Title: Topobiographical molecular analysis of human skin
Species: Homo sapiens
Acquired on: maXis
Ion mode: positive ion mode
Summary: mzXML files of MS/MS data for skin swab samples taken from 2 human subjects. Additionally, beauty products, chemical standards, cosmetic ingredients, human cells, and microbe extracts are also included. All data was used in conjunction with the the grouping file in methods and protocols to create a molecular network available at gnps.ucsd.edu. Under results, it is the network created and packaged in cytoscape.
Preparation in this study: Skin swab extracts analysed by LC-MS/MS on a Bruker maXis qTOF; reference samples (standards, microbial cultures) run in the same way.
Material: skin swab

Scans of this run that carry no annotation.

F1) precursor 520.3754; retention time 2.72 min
top [above 60% of base peak]:
503.307
high [25-60%]:
504.310
mid [5-25%]:
133.086 / 177.113 / 219.104 / 221.136 / 265.163 / 327.199 / 353.219 / 415.251 / 459.272 / 505.308
low [below 5%]:
178.117 / 265.107

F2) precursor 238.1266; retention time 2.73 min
top [above 60% of base peak]:
120.081
high [25-60%]:
192.104
mid [5-25%]:
103.054 / 104.058 / 105.030 / 121.084 / 150.072 / 163.075 / 166.086 / 174.070 / 184.127 / 193.102 / 236.165
low [below 5%]:
111.080 / 125.100 / 147.043 / 149.092 / 159.033

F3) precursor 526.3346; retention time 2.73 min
top [above 60% of base peak]:
283.144
high [25-60%]:
109.061 / 181.048 / 198.112 / 199.060 / 209.116 / 219.101 / 265.098 / 281.132 / 330.224 / 335.025 / 343.110 / 418.130 / 437.157 / 457.908 / 476.835 / 496.081 / 524.623

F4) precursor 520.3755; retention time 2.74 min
top [above 60% of base peak]:
503.307
high [25-60%]:
504.313
mid [5-25%]:
133.085 / 152.032 / 177.111 / 199.132 / 219.104 / 221.137 / 265.165 / 267.160 / 279.163 / 283.176 / 394.236 / 403.695 / 405.178 / 415.245 / 459.290 / 505.312

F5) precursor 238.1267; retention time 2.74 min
top [above 60% of base peak]:
120.081 / 192.101
mid [5-25%]:
103.056 / 105.031 / 121.083 / 163.075 / 166.086 / 193.106 / 223.141
low [below 5%]:
107.048 / 111.080 / 113.063 / 121.033 / 135.046 / 148.052 / 178.080 / 207.067 / 219.100

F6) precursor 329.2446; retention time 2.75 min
top [above 60% of base peak]:
149.059
mid [5-25%]:
105.033 / 109.104 / 137.059 / 137.101 / 166.170 / 199.031 / 205.126 / 228.062 / 237.091 / 266.005 / 277.149 / 278.105 / 294.087 / 302.088 / 309.112 / 311.123 / 327.080

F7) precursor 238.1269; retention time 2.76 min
top [above 60% of base peak]:
120.081 / 192.103
mid [5-25%]:
103.054 / 107.846 / 121.083 / 152.064 / 163.076 / 163.115 / 166.085 / 173.039 / 177.095 / 185.124 / 186.037 / 193.104 / 203.142 / 208.068 / 214.024 / 219.104

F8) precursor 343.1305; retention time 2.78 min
top [above 60% of base peak]:
163.076 / 181.050
mid [5-25%]:
105.033 / 138.032 / 164.080 / 182.054 / 199.060 / 213.159 / 325.089
low [below 5%]:
125.024 / 127.039 / 140.046 / 145.051 / 326.097

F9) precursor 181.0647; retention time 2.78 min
top [above 60% of base peak]:
153.056 / 179.101
high [25-60%]:
95.014 / 97.067 / 107.046 / 109.026 / 111.042 / 119.047 / 123.007 / 123.069 / 135.083 / 136.083 / 137.094 / 146.939 / 153.171 / 156.111 / 169.047 / 179.069

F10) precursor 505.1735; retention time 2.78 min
top [above 60% of base peak]:
109.101 / 153.057 / 177.163 / 195.179 / 211.078 / 213.179 / 237.168 / 249.193 / 260.164 / 263.072 / 311.125 / 365.134 / 414.273 / 502.608 / 503.132
high [25-60%]:
133.055 / 309.108 / 342.729

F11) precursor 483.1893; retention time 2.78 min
top [above 60% of base peak]:
181.050
mid [5-25%]:
110.035 / 123.041 / 153.052 / 165.059 / 171.063 / 182.050 / 199.060 / 231.063 / 241.070 / 257.060 / 283.085 / 325.091 / 343.102 / 344.098 / 449.257
low [below 5%]:
200.053 / 463.772

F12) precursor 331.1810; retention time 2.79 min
top [above 60% of base peak]:
149.060
high [25-60%]:
151.076
mid [5-25%]:
105.031 / 150.064 / 152.077 / 165.070 / 178.079 / 181.063 / 189.090 / 202.080 / 225.098 / 253.126 / 255.097 / 285.109 / 287.126 / 288.135 / 301.154 / 313.139

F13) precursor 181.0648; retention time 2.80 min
top [above 60% of base peak]:
153.054
high [25-60%]:
108.021 / 123.041 / 171.067
mid [5-25%]:
93.031 / 95.017 / 97.968 / 98.976 / 110.034 / 112.044 / 123.056 / 124.011 / 125.058 / 137.131 / 138.032 / 141.032 / 146.070 / 154.053

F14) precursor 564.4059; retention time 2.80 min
top [above 60% of base peak]:
547.333
high [25-60%]:
548.336
mid [5-25%]:
133.084 / 177.111 / 219.121 / 221.138 / 265.165 / 307.154 / 309.195 / 321.189 / 337.103 / 353.214 / 365.135 / 397.234 / 415.244 / 441.282 / 503.305 / 549.334

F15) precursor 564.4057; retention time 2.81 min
top [above 60% of base peak]:
547.333
high [25-60%]:
548.337
mid [5-25%]:
133.086 / 177.113 / 221.136 / 265.167 / 309.192 / 337.108 / 353.211 / 365.136 / 415.255
low [below 5%]:
283.176 / 307.156 / 323.151 / 327.199 / 338.118 / 549.331 / 550.344

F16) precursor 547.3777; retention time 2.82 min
top [above 60% of base peak]:
133.085 / 177.112
mid [5-25%]:
134.090 / 154.056 / 178.118 / 181.050 / 221.142 / 265.162 / 283.165 / 286.134 / 309.188 / 327.198 / 337.100 / 353.213 / 364.160 / 365.138 / 365.167 / 503.302

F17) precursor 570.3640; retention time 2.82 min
top [above 60% of base peak]:
100.075 / 167.069 / 181.049 / 219.100 / 222.064 / 242.101 / 249.116 / 268.126 / 347.427 / 361.165 / 362.171 / 376.856 / 493.945 / 526.961 / 556.153 / 567.552 / 568.050 / 568.306

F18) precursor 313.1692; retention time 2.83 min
top [above 60% of base peak]:
149.060
high [25-60%]:
277.122
mid [5-25%]:
105.034 / 133.065 / 151.039 / 153.090 / 202.076 / 209.118 / 211.075 / 225.092 / 237.090 / 249.093 / 253.122 / 259.111 / 278.124 / 279.139 / 295.131 / 311.251

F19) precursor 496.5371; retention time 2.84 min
top [above 60% of base peak]:
181.050
high [25-60%]:
343.100
mid [5-25%]:
99.044 / 129.102 / 132.101 / 140.048 / 182.052 / 186.124 / 199.061 / 265.141 / 297.151 / 337.108 / 337.196 / 344.110 / 494.269 / 494.481 / 494.681 / 494.880

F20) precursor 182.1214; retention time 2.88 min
top [above 60% of base peak]:
163.133
mid [5-25%]:
107.070 / 164.137

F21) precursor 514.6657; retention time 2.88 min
top [above 60% of base peak]:
129.102 / 171.112 / 267.155 / 508.955
high [25-60%]:
132.102 / 143.120 / 179.069 / 181.046 / 182.054 / 186.125 / 195.112 / 212.082 / 227.062 / 247.125 / 298.145 / 299.209 / 466.306 / 508.993

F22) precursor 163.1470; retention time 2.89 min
top [above 60% of base peak]:
105.034 / 107.071
mid [5-25%]:
83.084 / 89.061 / 89.968 / 91.015 / 100.991 / 101.097 / 103.062 / 106.036 / 108.074 / 110.035 / 115.070 / 123.043 / 131.050 / 145.130 / 153.051

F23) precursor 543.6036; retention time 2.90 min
top [above 60% of base peak]:
137.061 / 327.162 / 345.169 / 363.180
high [25-60%]:
129.102 / 163.075 / 204.134 / 346.169
mid [5-25%]:
143.115 / 187.108 / 199.072 / 203.108 / 217.081 / 229.113 / 295.131 / 296.127 / 328.161 / 390.239

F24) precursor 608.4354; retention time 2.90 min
top [above 60% of base peak]:
267.158
high [25-60%]:
591.359
mid [5-25%]:
133.088 / 177.111 / 221.142 / 222.138 / 268.164 / 365.133 / 366.140 / 482.777 / 543.088 / 543.584 / 543.816 / 547.333 / 592.362 / 605.673 / 606.006 / 606.330

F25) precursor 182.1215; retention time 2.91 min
top [above 60% of base peak]:
163.133
mid [5-25%]:
107.070 / 164.136 / 180.072
low [below 5%]:
154.076

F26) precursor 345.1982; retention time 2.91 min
top [above 60% of base peak]:
185.115
high [25-60%]:
163.075
mid [5-25%]:
105.033 / 122.036 / 133.064 / 137.060 / 164.079 / 186.117
low [below 5%]:
181.051

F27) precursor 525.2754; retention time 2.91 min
top [above 60% of base peak]:
137.058 / 327.160 / 365.136
high [25-60%]:
328.163 / 345.171
mid [5-25%]:
122.039 / 129.069 / 133.065 / 138.062 / 145.069 / 163.076 / 189.091 / 267.153 / 295.128 / 329.164 / 343.099 / 365.187 / 366.145

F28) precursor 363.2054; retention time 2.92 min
top [above 60% of base peak]:
137.060 / 163.076
high [25-60%]:
122.037 / 295.133
mid [5-25%]:
105.032 / 121.063 / 129.069 / 138.063 / 151.076 / 154.071 / 164.076 / 165.057 / 189.089 / 193.045 / 210.095 / 246.137 / 282.097 / 327.155

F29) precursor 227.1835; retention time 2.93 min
top [above 60% of base peak]:
109.101 / 209.153
high [25-60%]:
123.080 / 127.112 / 151.111 / 191.143
mid [5-25%]:
99.044 / 107.085 / 110.105 / 125.096 / 127.075 / 133.102 / 137.097 / 139.113 / 149.132 / 167.144 / 173.132 / 192.144

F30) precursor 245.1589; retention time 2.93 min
top [above 60% of base peak]:
125.095 / 171.102 / 189.112 / 227.128
high [25-60%]:
97.099 / 153.095
mid [5-25%]:
107.087 / 115.057 / 126.101 / 151.070 / 165.085 / 172.104 / 190.116 / 191.108 / 202.041 / 207.097 / 228.132 / 237.098

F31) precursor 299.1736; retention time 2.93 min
top [above 60% of base peak]:
135.080
high [25-60%]:
107.086 / 111.043 / 129.054 / 147.064
mid [5-25%]:
103.039 / 105.034 / 119.088 / 136.085 / 153.070 / 165.075 / 174.115 / 183.109 / 239.242 / 257.006 / 257.248 / 260.065 / 273.094

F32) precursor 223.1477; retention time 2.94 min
top [above 60% of base peak]:
143.087 / 161.101 / 166.057 / 214.120
high [25-60%]:
125.097 / 147.031 / 151.114 / 160.079 / 163.113 / 171.051 / 180.092 / 189.086 / 191.073 / 201.081 / 201.109 / 202.072 / 207.140 / 221.108

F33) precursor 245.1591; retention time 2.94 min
top [above 60% of base peak]:
125.097 / 171.101 / 189.112 / 227.128
mid [5-25%]:
97.102 / 107.085 / 109.102 / 126.099 / 131.033 / 135.079 / 143.105 / 148.086 / 153.092 / 167.106 / 193.086 / 200.056 / 201.079 / 228.134

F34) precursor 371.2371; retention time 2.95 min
top [above 60% of base peak]:
133.100 / 191.144
high [25-60%]:
137.096 / 209.153
mid [5-25%]:
91.055 / 105.070 / 107.051 / 107.086 / 121.102 / 134.103 / 135.080 / 138.099 / 145.047 / 149.132 / 173.130 / 192.146 / 369.187 / 369.222

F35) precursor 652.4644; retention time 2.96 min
top [above 60% of base peak]:
337.105 / 635.387
high [25-60%]:
338.107 / 636.380
mid [5-25%]:
133.086 / 167.104 / 177.111 / 181.049 / 221.144 / 223.143 / 283.180 / 285.133 / 309.163 / 309.186 / 311.126 / 325.171 / 329.134 / 353.217

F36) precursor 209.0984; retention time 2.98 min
top [above 60% of base peak]:
177.055
high [25-60%]:
191.070
mid [5-25%]:
103.055 / 119.050 / 121.066 / 123.041 / 131.048 / 145.028 / 147.044 / 149.060 / 150.063 / 153.054 / 167.072 / 178.059 / 181.086 / 192.073
low [below 5%]:
117.032 / 194.059

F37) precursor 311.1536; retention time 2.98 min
top [above 60% of base peak]:
211.076 / 237.090 / 291.101
high [25-60%]:
128.060 / 152.061 / 165.068 / 181.066 / 202.078 / 216.091 / 251.101 / 263.105 / 292.104 / 293.149 / 309.114 / 309.170
mid [5-25%]:
190.073 / 191.085 / 218.073

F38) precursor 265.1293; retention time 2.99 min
top [above 60% of base peak]:
115.053 / 205.085
high [25-60%]:
173.060 / 190.062 / 203.071 / 209.117 / 217.087
mid [5-25%]:
102.047 / 117.068 / 128.060 / 145.065 / 147.082 / 156.060 / 174.061 / 191.066 / 218.091 / 223.099 / 249.151

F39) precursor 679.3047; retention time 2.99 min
top [above 60% of base peak]:
365.135
high [25-60%]:
337.105
mid [5-25%]:
129.102 / 137.061 / 338.110 / 349.104 / 350.103 / 351.174 / 366.140 / 456.728 / 576.349 / 615.872 / 671.280
low [below 5%]:
244.126 / 247.136 / 248.138 / 379.203 / 401.146

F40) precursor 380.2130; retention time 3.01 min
top [above 60% of base peak]:
248.139
high [25-60%]:
249.141
mid [5-25%]:
111.045 / 149.057 / 150.066 / 291.101
low [below 5%]:
121.066 / 319.103

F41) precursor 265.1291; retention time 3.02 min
top [above 60% of base peak]:
173.060 / 205.085
high [25-60%]:
145.064 / 190.062 / 203.068 / 217.084
mid [5-25%]:
102.047 / 115.053 / 117.069 / 174.060 / 193.075 / 206.086 / 209.117 / 218.089 / 235.097 / 247.095 / 249.148 / 263.125

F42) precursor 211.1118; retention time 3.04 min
top [above 60% of base peak]:
149.061
high [25-60%]:
107.088 / 109.100 / 115.050 / 123.118 / 133.106 / 135.069 / 137.098 / 167.068 / 209.119
mid [5-25%]:
119.083 / 148.055 / 149.131 / 151.111 / 163.111 / 177.051 / 191.072 / 193.115

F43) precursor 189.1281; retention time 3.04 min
top [above 60% of base peak]:
125.096
high [25-60%]:
171.102
mid [5-25%]:
91.055 / 97.102 / 107.085 / 111.081 / 135.079 / 153.090 / 172.106
low [below 5%]:
98.107 / 126.098 / 143.108

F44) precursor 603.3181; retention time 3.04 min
top [above 60% of base peak]:
415.164
high [25-60%]:
227.060 / 245.070 / 263.081 / 416.167
mid [5-25%]:
209.049
low [below 5%]:
171.031 / 247.061 / 365.132

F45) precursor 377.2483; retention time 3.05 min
top [above 60% of base peak]:
171.102 / 189.112
mid [5-25%]:
107.086 / 125.099 / 135.118 / 143.106 / 150.194 / 172.105 / 179.071 / 180.069 / 182.990 / 194.095 / 216.108 / 245.074 / 247.083 / 271.120 / 296.136 / 375.202

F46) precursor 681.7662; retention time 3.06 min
top [above 60% of base peak]:
337.104 / 365.136
high [25-60%]:
143.117 / 366.140
mid [5-25%]:
129.101 / 147.112 / 171.112 / 186.123 / 204.134 / 228.133 / 285.155 / 303.203 / 309.166 / 338.109 / 358.167 / 373.218 / 391.232 / 632.359

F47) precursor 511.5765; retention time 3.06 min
top [above 60% of base peak]:
143.118 / 204.133
high [25-60%]:
129.101 / 130.086 / 147.113 / 171.112 / 186.122 / 193.077 / 199.070 / 201.126 / 245.077 / 390.238 / 507.299
mid [5-25%]:
229.119 / 269.129 / 299.210 / 301.151 / 506.781

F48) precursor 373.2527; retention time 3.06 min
top [above 60% of base peak]:
211.170
high [25-60%]:
193.160
mid [5-25%]:
105.067 / 109.101 / 119.085 / 123.081 / 127.037 / 135.117 / 175.147 / 179.068 / 194.164 / 212.172
low [below 5%]:
99.043 / 107.086 / 149.062 / 151.115 / 163.108 / 213.173

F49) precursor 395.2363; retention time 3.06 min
top [above 60% of base peak]:
393.191
high [25-60%]:
122.039 / 133.066 / 135.112 / 148.060 / 211.090 / 215.098 / 219.152 / 238.066 / 295.079 / 310.091 / 318.061 / 319.080 / 332.178 / 333.124 / 373.064 / 375.148 / 393.219

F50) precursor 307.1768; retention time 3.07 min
top [above 60% of base peak]:
305.135
high [25-60%]:
105.033 / 114.088 / 153.090 / 156.076 / 167.070 / 205.084 / 213.175 / 215.022 / 215.092 / 223.058 / 225.081 / 231.056 / 255.087 / 281.083 / 287.290 / 289.136 / 305.193

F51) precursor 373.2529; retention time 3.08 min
top [above 60% of base peak]:
211.170
high [25-60%]:
135.117 / 193.160 / 212.172
mid [5-25%]:
107.082 / 109.101 / 123.078 / 123.114 / 137.062 / 143.108 / 149.130 / 175.147 / 176.151 / 194.162 / 209.153 / 219.064
low [below 5%]:
133.100 / 221.092

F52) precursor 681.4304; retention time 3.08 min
top [above 60% of base peak]:
365.136
high [25-60%]:
337.106
mid [5-25%]:
129.100 / 143.119 / 181.051 / 338.110 / 339.183 / 341.269 / 366.138 / 367.138
low [below 5%]:
105.078 / 307.148 / 351.206 / 368.213 / 379.143 / 390.234 / 491.116

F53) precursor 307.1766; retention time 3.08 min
top [above 60% of base peak]:
305.132
high [25-60%]:
116.063 / 146.018 / 229.153 / 285.050
mid [5-25%]:
107.079 / 115.060 / 149.007 / 183.095 / 195.090 / 203.085 / 212.053 / 217.056 / 227.033 / 228.098 / 234.101 / 249.153 / 287.115

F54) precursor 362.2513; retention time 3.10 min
top [above 60% of base peak]:
163.076
high [25-60%]:
105.033 / 164.079 / 177.111 / 243.154 / 343.155
mid [5-25%]:
124.079 / 124.922 / 133.086 / 143.109 / 168.109 / 186.121 / 205.059 / 208.148 / 209.044 / 217.156 / 221.134 / 291.196

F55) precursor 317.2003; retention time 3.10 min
top [above 60% of base peak]:
149.059
high [25-60%]:
105.033 / 107.049
mid [5-25%]:
108.051 / 121.103 / 122.107 / 133.063 / 134.070 / 147.080 / 150.063 / 161.093 / 187.110 / 220.106 / 237.160 / 247.136 / 281.153 / 283.092 / 315.154

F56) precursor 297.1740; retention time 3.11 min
top [above 60% of base peak]:
237.091 / 279.138
high [25-60%]:
165.070 / 211.076 / 219.080 / 223.112 / 238.095 / 261.127 / 280.142
mid [5-25%]:
183.084 / 189.070 / 190.074 / 199.076 / 218.075 / 223.076 / 251.108 / 251.146 / 257.248

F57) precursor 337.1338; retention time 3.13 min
top [above 60% of base peak]:
213.085 / 217.126 / 301.157 / 335.182
high [25-60%]:
103.056 / 117.070 / 137.063 / 151.038 / 195.101 / 210.169 / 215.063 / 255.116 / 257.127 / 262.185 / 277.104 / 291.155 / 305.164 / 313.131

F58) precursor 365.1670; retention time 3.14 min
top [above 60% of base peak]:
248.139
high [25-60%]:
345.140 / 363.173
mid [5-25%]:
121.062 / 129.069 / 150.065 / 157.102 / 164.049 / 169.083 / 205.033 / 221.108 / 233.089 / 243.099 / 248.099 / 250.120 / 305.084 / 327.070 / 331.222

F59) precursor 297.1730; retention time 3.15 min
top [above 60% of base peak]:
133.064
high [25-60%]:
107.049
mid [5-25%]:
105.071 / 111.045 / 134.070 / 135.080 / 139.077 / 177.092 / 191.107 / 193.124 / 199.079 / 211.077 / 219.130 / 237.094 / 251.143 / 257.245 / 263.211 / 279.139

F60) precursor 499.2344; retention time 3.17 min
top [above 60% of base peak]:
181.050 / 337.102
high [25-60%]:
121.103 / 194.070 / 200.115 / 211.078 / 226.118 / 241.137 / 289.140 / 335.179 / 343.130 / 352.302 / 387.119 / 408.170 / 423.093 / 457.227 / 497.181 / 497.249

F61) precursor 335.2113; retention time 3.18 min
top [above 60% of base peak]:
149.058 / 150.062
high [25-60%]:
153.092 / 175.048 / 190.126 / 197.075 / 198.067 / 218.226 / 227.114 / 230.048 / 232.079 / 239.165 / 247.076 / 291.104 / 298.189 / 315.058 / 333.141 / 333.251

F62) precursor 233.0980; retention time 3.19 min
top [above 60% of base peak]:
101.062 / 105.032 / 191.860 / 192.065 / 201.062
high [25-60%]:
131.081 / 138.050 / 139.077 / 157.086 / 173.041 / 174.042 / 176.078 / 183.082 / 189.042 / 197.014 / 210.069 / 220.078 / 220.131

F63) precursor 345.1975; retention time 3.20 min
top [above 60% of base peak]:
163.075
high [25-60%]:
105.034 / 181.051
mid [5-25%]:
94.039 / 106.038 / 115.050 / 134.066 / 137.058 / 153.055 / 164.078 / 177.000 / 182.055 / 200.065 / 283.031 / 293.175 / 325.092 / 326.093 / 343.106

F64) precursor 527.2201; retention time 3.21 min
top [above 60% of base peak]:
181.050
mid [5-25%]:
125.060 / 140.046 / 153.055 / 154.062 / 182.053 / 185.080 / 199.059 / 325.093 / 343.102

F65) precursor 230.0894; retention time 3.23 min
top [above 60% of base peak]:
149.060 / 211.096
high [25-60%]:
105.034
mid [5-25%]:
106.036 / 150.062 / 212.100
low [below 5%]:
197.014 / 209.064

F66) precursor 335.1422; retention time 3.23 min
top [above 60% of base peak]:
230.070
high [25-60%]:
105.031 / 149.060
mid [5-25%]:
137.091 / 145.089 / 150.061 / 160.993 / 162.039 / 167.065 / 178.096 / 197.016 / 267.053 / 295.049 / 313.056 / 317.127 / 317.176 / 320.104 / 333.295

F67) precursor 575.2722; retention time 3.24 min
top [above 60% of base peak]:
365.135
mid [5-25%]:
233.079 / 316.178 / 366.142 / 367.143
low [below 5%]:
119.099

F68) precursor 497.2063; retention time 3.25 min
top [above 60% of base peak]:
151.039
high [25-60%]:
185.081 / 313.093
mid [5-25%]:
125.060 / 153.055 / 154.061 / 169.049 / 275.091 / 295.080
low [below 5%]:
108.020 / 152.043 / 296.084 / 297.147 / 314.092

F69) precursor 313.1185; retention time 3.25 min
top [above 60% of base peak]:
149.059
high [25-60%]:
105.034 / 151.039 / 279.136
mid [5-25%]:
106.038 / 107.049 / 116.988 / 133.063 / 150.066 / 153.043 / 163.113 / 181.070 / 185.105 / 193.112 / 196.108 / 209.119 / 296.077 / 311.182

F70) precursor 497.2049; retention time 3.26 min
top [above 60% of base peak]:
151.039
high [25-60%]:
313.092
mid [5-25%]:
123.045 / 125.057 / 152.041 / 153.054 / 169.048 / 185.080 / 289.140 / 295.082 / 298.151
low [below 5%]:
261.115 / 314.094

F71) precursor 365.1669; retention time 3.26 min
top [above 60% of base peak]:
363.169 / 363.202
high [25-60%]:
91.052 / 105.073 / 155.089 / 164.110 / 191.145 / 195.099 / 202.109 / 205.065 / 214.134 / 221.074 / 259.117 / 269.074 / 279.050 / 299.099 / 309.170 / 324.143

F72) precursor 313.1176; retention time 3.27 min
top [above 60% of base peak]:
149.059
high [25-60%]:
105.032
mid [5-25%]:
106.036 / 107.081 / 121.095 / 125.058 / 143.111 / 150.063 / 158.044 / 193.160 / 195.015 / 201.047 / 201.109 / 211.130 / 231.138 / 250.192 / 251.175 / 311.183

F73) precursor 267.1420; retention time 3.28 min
top [above 60% of base peak]:
249.149 / 265.139
high [25-60%]:
95.051 / 147.009 / 147.111 / 163.073 / 183.101 / 191.108 / 198.070 / 205.087 / 221.155 / 222.162 / 223.135 / 231.217 / 232.130 / 247.142 / 250.129 / 259.117

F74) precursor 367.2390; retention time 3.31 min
top [above 60% of base peak]:
365.136
mid [5-25%]:
251.124 / 365.193
low [below 5%]:
309.164
